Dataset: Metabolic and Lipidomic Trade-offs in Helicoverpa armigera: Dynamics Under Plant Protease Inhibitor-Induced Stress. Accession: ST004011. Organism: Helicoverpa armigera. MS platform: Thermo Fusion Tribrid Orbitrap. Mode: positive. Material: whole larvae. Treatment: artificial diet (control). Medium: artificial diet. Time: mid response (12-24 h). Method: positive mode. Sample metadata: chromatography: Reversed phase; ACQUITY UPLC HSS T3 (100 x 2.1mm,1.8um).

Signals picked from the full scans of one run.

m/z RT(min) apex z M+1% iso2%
549.3192 5.99 1.6e5 1 30 -
423.3493 5.99 1.2e5 1 40 -
589.4470 5.99 1.2e5 1 33 -
651.4219 5.99 1.1e5 - - -
534.4168 5.99 7.4e4 - - -
1184.9787 5.99 7.2e4 - - -
253.1952 5.99 6.7e4 - - -
592.4663 5.99 6.5e4 - - -
615.3876 5.99 5.3e4 - - -
571.3753 5.99 5.2e4 - - -
611.4893 5.99 5.2e4 - - -
921.4905 5.99 4.5e4 - - -
544.3640 6.02 7.7e5 1 34 6
527.3372 6.02 5.3e5 1 37 -
532.4367 6.02 1.5e5 1 32 -
685.5165 6.02 1.0e5 1 59 -
1185.3123 6.02 6.2e4 - - -
701.5114 6.05 1.5e5 1 44 -
705.5427 6.05 1.3e5 1 46 -
339.2896 6.05 9.7e4 - - -
767.5174 6.05 5.9e4 - - -
562.4838 6.08 8.5e5 1 41 8
408.3088 6.08 7.5e5 1 22 -
468.3454 6.08 1.8e5 - - -
557.4142 6.08 5.3e4 - - -
625.3656 6.08 4.3e4 - - -
730.4902 6.11 4.0e5 1 52 12
424.2828 6.11 1.0e5 - - -
266.1728 6.11 6.6e4 - - -
735.4458 6.14 1.8e5 1 39 -
510.3924 6.14 5.5e4 - - -
414.3040 6.14 4.9e4 - - -
538.3874 6.17 1.3e5 1 35 -
494.4057 6.17 6.2e4 - - -
526.4473 6.21 4.1e4 - - -
721.5371 6.24 1.5e5 1 50 -
575.4680 6.24 1.1e5 1 31 -
615.4611 6.24 1.0e5 1 46 -
652.5158 6.24 7.3e4 1 46 -
628.5158 6.24 7.3e4 - - -
656.5121 6.24 6.7e4 - - -
852.5376 6.24 6.5e4 - - -
790.5618 6.24 5.6e4 - - -
450.3792 6.24 5.5e4 - - -
395.3520 6.24 5.0e4 - - -
386.3996 6.24 4.2e4 - - -
661.4663 6.27 6.5e4 1 46 -
1150.6388 6.27 4.7e4 - - -
725.5699 6.27 4.3e4 - - -
409.4155 6.30 1.9e5 1 34 -
398.4359 6.30 6.2e4 - - -
480.4416 6.30 5.5e4 - - -
372.3474 6.33 1.8e5 1 23 -
394.3295 6.33 1.2e5 1 23 -
411.3084 6.33 8.8e4 1 20 -
635.4873 6.33 8.1e4 1 37 -
836.5426 6.36 3.3e5 1 49 12
412.4151 6.36 5.5e4 - - -
544.4365 6.39 8.4e5 1 31 -
439.3573 6.39 5.8e5 1 35 5
310.3105 6.39 9.9e4 - - -
551.3713 6.39 9.7e4 1 32 -
517.3676 6.39 9.7e4 1 29 -
546.4164 6.39 9.5e4 1 32 -
442.4258 6.39 9.4e4 1 35 -
409.3467 6.39 8.6e4 - - -
429.4053 6.39 8.1e4 1 28 -
339.3047 6.39 7.0e4 - - -
530.4208 6.39 6.2e4 - - -
403.3362 6.39 6.2e4 1 30 -
483.3449 6.39 5.4e4 - - -
357.3152 6.39 5.2e4 - - -
381.3154 6.39 4.7e4 - - -
387.3041 6.39 4.2e4 - - -
537.3347 6.42 3.7e5 1 34 5
543.4161 6.42 3.0e5 1 36 -
340.3939 6.42 7.5e4 - - -
518.3150 6.45 2.8e5 1 26 -
431.3845 6.45 2.4e5 1 27 -
409.2926 6.45 2.2e5 1 24 -
455.3347 6.45 1.5e5 - - -
430.3641 6.45 1.5e5 - - -
424.2826 6.45 1.3e5 1 19 -
266.1727 6.45 5.9e4 - - -
362.3031 6.45 5.5e4 - - -
395.2769 6.45 4.8e4 - - -
545.2523 6.45 4.5e4 - - -
453.3302 6.48 6.3e4 - - -
686.4635 6.48 5.7e4 1 43 -
367.2820 6.48 4.9e4 - - -
830.5551 6.54 4.9e5 1 48 -
352.8977 6.54 5.1e4 - - -
537.3918 6.57 4.6e5 1 33 5
560.4678 6.57 1.8e5 1 35 -
553.3658 6.57 1.1e5 1 32 -
559.4473 6.57 9.3e4 1 26 -
566.8892 6.57 7.6e4 - - -
565.3650 6.60 7.6e5 1 34 5
543.3830 6.60 2.4e5 1 36 -
413.3196 6.60 9.7e4 - - -
362.9265 6.60 9.6e4 - - -
581.3390 6.60 8.0e4 1 32 -
624.8480 6.60 5.3e4 - - -
328.3210 6.63 3.0e5 1 21 -
325.3101 6.63 2.1e5 1 21 -
556.5306 6.63 5.6e4 1 34 -
637.3060 6.63 5.0e4 1 34 -
654.3326 6.63 4.6e4 1 37 -
351.3257 6.66 1.0e5 1 27 -
293.2475 6.66 7.7e4 1 24 -
692.8354 6.66 4.3e4 - - -
430.9141 6.69 1.7e5 - - -
498.9015 6.69 9.3e4 - - -
226.9516 6.69 8.5e4 - - -
488.8729 6.69 6.6e4 - - -
634.8767 6.69 6.3e4 - - -
724.5563 6.69 6.3e4 - - -
492.8846 6.69 5.2e4 - - -
702.8643 6.69 4.5e4 - - -
565.2932 6.75 7.7e4 - - -
571.3745 6.75 7.0e4 1 35 -
363.3734 6.75 4.1e4 - - -
549.3191 6.78 3.2e5 1 33 7
572.3950 6.78 1.3e5 1 43 -
647.2580 6.81 1.4e5 1 26 -
579.2708 6.81 8.3e4 1 38 -
715.2460 6.81 4.6e4 - - -
836.5424 6.84 6.8e5 1 54 -
415.3420 6.84 6.5e5 1 24 -
450.3792 6.84 4.8e5 1 21 -
613.4445 6.84 4.4e5 1 41 -
471.3086 6.84 3.0e5 1 25 -
433.3526 6.84 2.1e5 1 35 -
511.2832 6.84 2.0e5 1 30 -
723.5529 6.84 1.6e5 - - -
852.5372 6.84 1.3e5 1 45 -
642.3021 6.84 1.2e5 1 39 -
687.4811 6.84 8.0e4 1 43 -
828.5628 6.84 6.9e4 1 61 -
671.4868 6.84 6.5e4 1 39 -
636.5202 6.84 4.7e4 - - -
680.5098 6.84 4.4e4 - - -
640.5164 6.84 4.4e4 - - -
578.4187 6.84 4.3e4 - - -
470.3845 6.84 4.2e4 - - -
812.5446 6.87 8.8e5 1 48 -
608.4892 6.87 3.9e5 1 40 -
685.5160 6.87 3.7e5 1 44 -
834.5267 6.87 2.9e5 1 52 -
523.3223 6.87 2.6e5 1 29 -
284.2949 6.87 2.6e5 1 25 -
591.4625 6.87 2.0e5 1 45 -
635.4267 6.87 1.5e5 1 41 -
682.5262 6.87 1.4e5 1 47 -
772.5141 6.87 1.2e5 1 45 -
478.3871 6.87 1.2e5 - - -
522.3558 6.87 1.2e5 - - -
689.4975 6.87 1.1e5 1 58 -
745.5368 6.87 1.0e5 1 64 -
373.2327 6.87 9.0e4 - - -
684.5425 6.87 8.0e4 1 47 -
549.3768 6.87 7.8e4 - - -
805.5573 6.87 6.8e4 - - -
613.4831 6.87 6.1e4 - - -
806.5693 6.87 6.0e4 1 62 -
743.5198 6.87 6.0e4 1 55 -
418.3295 6.87 5.5e4 - - -
767.5174 6.87 5.2e4 - - -
567.4204 6.87 5.2e4 - - -
851.6002 6.87 5.0e4 - - -
632.4588 6.87 4.9e4 - - -
595.4943 6.87 4.4e4 - - -
816.4792 6.87 4.3e4 - - -
653.4374 6.87 4.2e4 - - -
508.2990 6.87 4.2e4 - - -
725.5084 6.90 8.7e5 1 45 8
923.5059 6.90 4.1e5 1 50 -
615.4606 6.90 4.1e5 1 37 -
747.4904 6.90 3.6e5 1 44 -
557.4570 6.90 2.4e5 1 33 -
440.3114 6.90 1.7e5 1 25 -
396.3474 6.90 1.6e5 1 30 -
940.5325 6.90 1.5e5 1 55 17
637.4428 6.90 1.4e5 1 32 -
945.4879 6.90 8.9e4 1 54 -
428.3850 6.90 7.9e4 1 25 -
770.4981 6.90 7.7e4 1 41 -
523.3602 6.90 7.2e4 - - -
967.4700 6.90 7.1e4 - - -
482.4207 6.90 6.1e4 - - -
544.4213 6.90 5.6e4 - - -
723.4930 6.90 5.5e4 - - -
537.2990 6.90 5.5e4 - - -
794.4956 6.90 5.5e4 - - -
635.4875 6.90 5.2e4 1 59 -
339.1544 6.90 5.1e4 - - -
989.4520 6.90 4.6e4 1 52 -
573.4520 6.93 2.5e5 1 39 -
544.3386 6.93 6.4e4 - - -
312.3262 6.93 6.3e4 - - -
